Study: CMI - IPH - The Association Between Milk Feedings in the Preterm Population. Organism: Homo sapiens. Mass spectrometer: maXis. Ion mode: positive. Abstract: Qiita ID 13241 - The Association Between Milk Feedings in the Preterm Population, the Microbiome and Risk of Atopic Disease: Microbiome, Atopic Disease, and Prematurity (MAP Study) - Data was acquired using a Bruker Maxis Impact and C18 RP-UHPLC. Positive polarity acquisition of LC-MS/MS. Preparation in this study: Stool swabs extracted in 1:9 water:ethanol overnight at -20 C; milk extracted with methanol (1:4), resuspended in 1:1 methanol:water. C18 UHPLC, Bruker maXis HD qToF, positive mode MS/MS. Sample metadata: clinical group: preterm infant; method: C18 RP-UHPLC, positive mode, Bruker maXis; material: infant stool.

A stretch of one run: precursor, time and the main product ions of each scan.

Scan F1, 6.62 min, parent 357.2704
{"msms": [[163.0780,100.0],[105.0359,85.9],[254.2524,60.5],[357.2684,55.9],[164.0830,11.5],[106.0389,9.4],[255.2567,6.8],[123.0826,5.4],[150.1154,4.9],[197.0136,3.8],[135.1184,3.6],[111.0817,3.3],[139.0087,3.3]]}

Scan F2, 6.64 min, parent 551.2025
{"msms": [[149.0627,100.0],[254.2529,84.3],[105.0363,17.9],[150.0657,14.1],[163.0783,10.3],[365.1449,7.5],[255.2545,7.5],[333.1031,6.2],[193.0904,5.5],[536.4281,4.6],[326.2247,3.3],[106.0387,2.6],[227.2059,2.3],[123.0445,2.0],[215.0277,2.0]]}

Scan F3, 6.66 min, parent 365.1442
{"msms": [[365.1435,100.0],[105.0360,20.9],[163.0794,6.3],[215.0271,5.0],[197.0169,4.4],[243.1043,3.5],[179.0057,3.5],[106.0397,3.2],[160.9949,2.8],[164.0825,1.5],[161.9970,0.8],[180.0105,0.8],[198.0184,0.7],[216.0302,0.7],[256.2589,0.5]]}

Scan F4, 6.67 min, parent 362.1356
{"msms": [[105.0361,100.0],[163.0789,67.2],[254.2534,26.3],[215.0276,10.4],[197.0164,10.2],[179.0056,8.9],[106.0395,7.2],[160.9946,5.9],[164.0824,5.9],[255.2566,3.8]]}

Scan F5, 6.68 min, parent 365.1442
{"msms": [[365.1436,100.0],[105.0360,21.1],[215.0278,5.8],[197.0159,5.6],[163.0791,5.4],[243.1047,4.7],[179.0051,4.2],[106.0392,3.6],[160.9943,3.2],[164.0818,1.6],[105.0025,1.5],[198.0188,1.1],[216.0320,0.8],[161.9982,0.8],[180.0084,0.8],[77.0403,0.5]]}

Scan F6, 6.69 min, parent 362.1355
{"msms": [[105.0362,100.0],[163.0788,69.1],[215.0274,10.7],[197.0165,9.1],[254.2533,9.0],[179.0058,8.8],[106.0395,7.3],[164.0823,6.4],[160.9949,6.3],[105.0028,2.1]]}

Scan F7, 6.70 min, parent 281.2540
{"msms": [[95.0881,100.0],[109.1035,75.3],[133.1044,72.7],[119.0885,64.6],[81.0724,62.2],[147.1198,58.3],[83.0878,47.9],[97.1037,45.9],[107.0884,44.9],[121.1035,43.0],[93.0724,43.0],[105.0722,41.8],[161.1360,39.4],[91.0565,38.1],[69.0727,29.3],[123.1197,25.1],[149.1354,24.4],[135.1209,24.1]]}

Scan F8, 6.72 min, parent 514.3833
{"msms": [[514.3829,100.0],[163.0790,15.5],[503.1482,12.7],[105.0359,11.3],[362.1353,9.8],[399.1199,6.8],[504.1520,4.2],[301.1156,3.9],[381.1102,3.8],[400.1245,2.3],[197.0157,2.3],[164.0829,2.1],[215.0272,1.7],[179.0040,1.5],[319.0555,1.5],[363.1392,1.5],[106.0386,1.0],[505.1552,0.9]]}

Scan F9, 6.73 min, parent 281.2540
{"msms": [[95.0879,100.0],[133.1042,68.8],[109.1037,67.7],[81.0722,59.6],[119.0882,52.4],[105.0726,51.2],[107.0878,49.4],[93.0723,49.2],[121.1035,46.5],[147.1197,46.4],[83.0878,39.1],[97.1041,36.9],[91.0571,35.1],[161.1362,34.4],[123.1197,29.6],[69.0723,26.6],[175.1517,26.6],[135.1195,24.7]]}

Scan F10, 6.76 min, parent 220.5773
{"msms": [[105.0361,100.0],[197.0157,80.9],[179.0051,69.0],[215.0272,63.0],[160.9940,52.5],[165.9976,15.3],[106.0390,12.0],[95.0525,9.0],[77.0403,8.9],[184.0099,8.2],[119.0880,6.9],[147.9850,6.7],[117.0031,5.5]]}

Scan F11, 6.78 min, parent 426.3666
{"msms": [[426.3637,100.0],[85.0307,84.5],[309.2857,46.0],[165.0943,18.5],[144.1053,13.3],[105.0350,9.0],[215.0259,8.6],[179.0058,7.8],[163.0797,6.5],[121.1019,5.1],[86.0344,4.9],[337.2136,4.6],[135.1190,4.6],[197.0156,4.6],[265.2580,4.5],[367.2937,4.5],[368.2967,4.4],[97.1041,4.3]]}

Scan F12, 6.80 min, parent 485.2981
{"msms": [[313.2803,100.0],[314.2847,25.3],[155.0130,12.0],[98.9861,5.9],[188.0750,5.6],[95.0881,4.3],[239.2436,4.0],[105.0357,3.7],[159.0953,3.7],[109.1041,3.6],[227.2084,3.3],[163.0797,3.3],[173.0238,3.0]]}

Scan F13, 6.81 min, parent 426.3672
{"msms": [[85.0307,100.0],[426.3665,89.3],[144.1050,17.3],[309.2848,14.9],[105.0360,10.6],[367.2930,6.1],[95.0873,5.2],[163.0786,4.7],[265.2583,4.3],[121.1039,4.1],[355.2245,3.7],[337.2146,3.7],[165.0942,3.6],[179.0045,3.5],[86.0343,3.5],[215.0285,3.3],[135.1201,3.3],[197.0168,3.1]]}

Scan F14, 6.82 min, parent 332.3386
{"msms": [[240.2736,100.0],[91.0571,84.1],[332.3382,76.0],[149.0628,35.2],[105.0367,11.3],[241.2815,9.5],[199.1746,6.5],[139.0101,5.9],[123.0838,5.1],[215.0267,5.1]]}

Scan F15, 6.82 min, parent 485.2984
{"msms": [[313.2792,100.0],[227.2049,76.6],[314.2828,24.2],[155.0139,15.7],[188.0754,15.4],[228.2075,11.2],[163.0793,7.2],[173.0232,7.1],[98.9870,5.7],[333.1916,5.3],[105.0360,5.0],[95.0880,5.0],[159.0955,4.9],[121.0655,4.4],[89.0623,4.3],[233.0755,4.3],[181.0864,3.7],[85.1033,3.6]]}

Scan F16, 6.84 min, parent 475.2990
{"msms": [[227.2057,100.0],[475.2997,54.2],[228.2090,16.3],[472.2911,12.4],[472.7906,8.6],[196.0910,7.7],[174.0759,6.8],[233.0746,5.0],[251.0885,5.0],[277.1024,4.9],[472.3494,4.8],[133.0892,4.8],[218.1031,4.6],[240.1179,4.5],[207.0610,4.1],[132.1051,3.9],[105.0364,3.8],[333.1957,3.6]]}

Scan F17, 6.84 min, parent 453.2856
{"msms": [[227.2051,100.0],[453.2845,38.9],[228.2097,18.0],[196.0899,17.4],[450.2742,14.7],[450.7774,11.7],[174.0766,11.1],[218.1035,9.7],[207.0586,5.8],[251.0858,5.4],[89.0620,5.0],[161.0685,4.9],[233.0752,4.7],[152.0623,4.5],[240.1171,4.2],[277.1026,4.2],[365.1561,4.0],[451.2792,2.9]]}

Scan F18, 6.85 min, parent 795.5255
{"msms": [[795.5255,100.0],[793.4910,6.6],[793.9927,5.5],[227.2057,3.3],[228.2093,2.1],[133.0889,0.7]]}

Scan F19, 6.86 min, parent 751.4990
{"msms": [[751.4987,100.0],[749.4642,6.8],[749.9676,5.7],[227.2053,1.9],[228.2092,1.5],[133.0890,0.7],[229.2121,0.5]]}

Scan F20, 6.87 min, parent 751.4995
{"msms": [[751.4995,100.0],[749.4655,2.9],[749.9674,2.6],[227.2057,2.1],[228.2093,1.4]]}

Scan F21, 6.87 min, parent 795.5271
{"msms": [[795.5270,100.0],[227.2058,3.6],[228.2095,2.0],[793.4923,1.7],[793.9941,1.5],[133.0890,0.5],[229.2119,0.5]]}

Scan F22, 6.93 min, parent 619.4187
{"msms": [[619.4188,100.0],[540.0190,1.5],[227.2063,1.3],[228.2099,1.1],[617.3851,1.1],[617.8873,0.8],[478.0016,0.6],[229.2122,0.5],[419.2357,0.5]]}

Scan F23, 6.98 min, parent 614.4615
{"msms": [[227.2057,100.0],[228.2092,17.4],[133.0892,4.7],[89.0626,2.8]]}

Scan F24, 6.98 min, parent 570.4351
{"msms": [[227.2058,100.0],[228.2094,16.7],[567.2342,6.7],[568.2373,4.1],[133.0893,2.9],[89.0622,2.6],[347.1188,2.2]]}

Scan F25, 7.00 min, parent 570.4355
{"msms": [[227.2060,100.0],[228.2094,16.4],[567.2322,4.0],[568.2375,2.5],[133.0891,2.4]]}

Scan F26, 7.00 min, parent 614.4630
{"msms": [[227.2060,100.0],[228.2094,16.6],[133.0894,4.6],[89.0625,3.0]]}

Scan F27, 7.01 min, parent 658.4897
{"msms": [[227.2061,100.0],[228.2094,19.1],[133.0890,6.3],[89.0625,4.1],[177.1160,2.3],[229.2121,2.3]]}

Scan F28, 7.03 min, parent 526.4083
{"msms": [[227.2059,100.0],[228.2097,17.7],[341.3123,3.3],[133.0896,2.5]]}

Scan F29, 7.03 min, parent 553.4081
{"msms": [[227.2059,100.0],[551.3622,19.2],[228.2099,17.5],[551.8488,4.2],[133.0897,2.2],[89.0624,2.2]]}

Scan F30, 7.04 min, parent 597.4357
{"msms": [[227.2060,100.0],[595.3920,51.9],[228.2091,15.9],[595.8719,13.2],[341.3123,2.3],[133.0895,2.3],[89.0621,2.3],[233.0826,2.1]]}
